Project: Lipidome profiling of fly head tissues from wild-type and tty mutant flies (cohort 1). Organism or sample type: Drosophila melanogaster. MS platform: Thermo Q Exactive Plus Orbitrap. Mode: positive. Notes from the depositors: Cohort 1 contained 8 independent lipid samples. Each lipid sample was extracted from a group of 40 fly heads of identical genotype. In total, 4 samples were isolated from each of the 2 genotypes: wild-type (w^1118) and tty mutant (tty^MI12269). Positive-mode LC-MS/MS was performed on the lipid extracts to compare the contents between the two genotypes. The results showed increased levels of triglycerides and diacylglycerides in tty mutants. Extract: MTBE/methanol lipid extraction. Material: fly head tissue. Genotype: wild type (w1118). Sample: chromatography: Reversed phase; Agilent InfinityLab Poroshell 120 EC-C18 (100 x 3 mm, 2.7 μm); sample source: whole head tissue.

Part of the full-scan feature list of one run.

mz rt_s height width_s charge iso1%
697.658 732 7.9e5 7 1 41
676.491 734 8.4e6 15 1 40
806.494 735 1.8e6 12 - -
785.515 735 3.0e7 13 - -
460.363 735 3.7e6 11 1 26
787.521 736 1.6e6 12 - -
784.512 737 6.3e7 13 - -
734.497 737 2.5e6 13 1 42
786.518 738 8.0e6 13 - -
549.488 738 5.8e6 17 1 41
512.467 738 5.4e6 12 1 35
664.491 738 1.3e6 12 - -
411.326 738 1.1e6 16 1 28
771.517 738 9.4e5 13 - -
807.497 738 8.7e5 13 1 18
788.543 738 5.2e6 13 1 45
738.528 738 4.3e6 12 1 44
804.538 739 1.2e6 16 1 52
721.501 741 1.2e6 11 - -
404.373 741 1.8e6 10 - -
634.444 741 1.3e6 15 - -
852.560 742 2.7e7 11 1 49
835.533 742 1.3e7 11 1 49
703.510 742 5.6e6 13 - -
816.538 742 1.8e6 11 1 47
857.515 742 1.6e6 9 - -
339.326 742 8.4e5 10 1 26
855.569 742 7.6e5 10 - -
472.400 742 7.4e5 13 - -
443.352 743 1.2e6 18 - -
702.507 743 1.2e7 13 - -
854.566 743 3.3e6 12 - -
369.336 743 1.7e6 11 - -
506.421 743 1.2e6 18 1 35
704.513 743 1.2e6 12 - -
858.518 743 9.0e5 9 - -
575.503 746 1.8e7 14 1 41
760.512 746 1.7e7 14 1 47
419.315 746 9.9e6 23 1 30
631.481 746 4.5e6 11 1 38
690.507 746 2.1e6 15 - -
464.373 746 8.3e5 20 - -
520.436 746 7.6e5 19 1 38
643.395 746 7.6e5 9 - -
792.575 748 8.0e5 7 1 59
878.575 748 3.5e7 13 1 52
601.519 748 1.9e7 15 1 42
861.549 748 1.5e7 13 1 48
764.543 748 1.2e7 10 1 46
747.517 748 3.5e6 9 1 41
883.530 748 1.7e6 14 1 47
830.554 748 1.6e6 15 1 49
691.510 748 9.7e5 15 1 23
642.893 748 9.1e5 10 - -
842.554 748 9.1e5 13 1 49
881.584 750 1.1e6 13 - -
660.460 750 1.1e6 13 1 37
759.588 750 7.7e5 10 - -
688.536 752 2.7e6 10 1 42
498.415 753 1.2e6 11 - -
678.507 754 1.8e7 10 1 40
728.522 754 1.7e7 11 1 43
778.538 754 5.5e6 10 1 51
353.341 754 1.8e6 10 1 28
788.508 754 8.8e5 16 1 50
773.533 754 1.1e6 11 - -
811.533 754 7.3e5 13 1 44
522.597 755 2.0e6 11 - -
791.562 755 2.7e6 10 - -
789.537 756 1.4e6 14 - -
790.559 757 5.5e6 11 - -
828.560 757 1.0e6 11 1 44
866.575 757 9.5e5 16 - -
786.528 757 5.2e7 17 1 46
474.415 757 2.0e7 10 1 30
633.497 757 1.8e7 11 1 38
716.522 757 3.8e6 12 1 42
502.447 757 1.7e6 7 1 33
808.509 757 1.5e6 16 - -
486.415 757 9.6e5 12 - -
523.601 757 7.8e5 12 - -
457.389 758 2.1e6 10 1 34
634.895 759 7.8e5 10 2 58
806.554 759 1.8e6 15 1 53
551.503 759 1.4e6 15 - -
439.378 760 5.5e6 11 1 29
818.554 760 9.7e5 11 1 50
854.575 761 5.2e6 11 1 48
636.460 761 2.9e6 10 - -
838.552 761 1.5e6 10 1 32
672.541 762 1.2e6 10 1 42
774.527 762 1.3e6 14 1 54
686.475 763 4.7e6 10 1 42
837.549 763 3.0e6 11 - -
637.463 763 1.1e6 10 1 22
398.342 763 9.8e5 9 - -
736.491 763 1.8e7 10 1 46
726.504 763 1.1e6 9 1 40
704.522 764 7.3e7 10 1 45
754.538 764 2.7e7 9 1 45
